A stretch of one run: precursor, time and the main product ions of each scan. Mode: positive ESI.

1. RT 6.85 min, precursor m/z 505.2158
488.0486 100
487.1570 151
485.9302 45
341.8537 163
340.8249 999
309.7964 154
308.8187 602
280.9968 143
190.8306 38
147.9870 41

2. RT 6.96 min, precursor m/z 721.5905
704.2784 314
703.3533 999
686.3994 61
685.3099 92
575.2082 53
413.1293 150
396.1030 64
395.1137 247
377.1449 168
359.0759 92

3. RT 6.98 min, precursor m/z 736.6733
719.3492 484
718.4626 999
717.5427 126
717.1106 294
619.2487 524
591.2175 187
506.1098 308
435.9734 124
429.0798 312
411.0730 179

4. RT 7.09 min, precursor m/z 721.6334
705.2181 112
704.3363 426
703.3759 999
702.1780 179
685.4021 127
413.1159 156
396.0982 105
395.1381 299
377.0857 188
359.1164 106

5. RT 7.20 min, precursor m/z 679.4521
661.3139 161
660.2372 171
633.8608 113
631.9566 168
563.8826 163
561.9248 145
521.0897 172
516.1653 130
351.9648 186
350.9435 999

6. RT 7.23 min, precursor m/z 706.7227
689.2661 687
688.3325 999
687.9592 160
687.4549 130
687.2396 506
671.2465 197
670.3189 304
561.2997 488
560.2894 977
398.1544 169

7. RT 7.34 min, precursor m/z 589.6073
573.2127 273
572.1637 823
571.1869 381
454.0325 161
453.0235 273
443.0335 154
358.0349 486
340.0204 308
232.0034 999
213.9666 320

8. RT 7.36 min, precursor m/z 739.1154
721.3002 138
719.3159 177
703.3563 250
592.2924 109
591.2646 612
430.0244 177
429.0896 999
412.0651 121
411.1098 363
393.1010 117

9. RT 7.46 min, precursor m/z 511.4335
495.1330 226
494.1349 999
493.1855 98
400.2051 121
383.0855 53
365.0747 45
232.0231 147
214.9999 175
214.0185 668

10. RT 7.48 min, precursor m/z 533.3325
517.1060 235
516.2051 777
489.1541 468
488.1564 999
406.0539 192
405.0879 874
388.0962 119
387.0843 483
386.0955 166
362.9451 148

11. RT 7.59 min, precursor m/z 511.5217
495.1431 314
494.1159 999
493.1839 69
400.1092 70
383.0415 30
232.0069 99
214.9685 129
214.0021 646

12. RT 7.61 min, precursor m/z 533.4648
517.1624 216
516.2013 680
514.1136 93
489.1759 279
488.1248 999
406.0982 261
405.1023 691
387.0584 496
386.0905 109
362.9598 91

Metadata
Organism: Fungi
Acquired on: amaZon X
Preparation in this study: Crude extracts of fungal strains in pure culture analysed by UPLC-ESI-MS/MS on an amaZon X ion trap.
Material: crude extract of pure fungal culture
Setting: root endosphere isolate
Method: UPLC-ESI-MS/MS, amaZon X
Data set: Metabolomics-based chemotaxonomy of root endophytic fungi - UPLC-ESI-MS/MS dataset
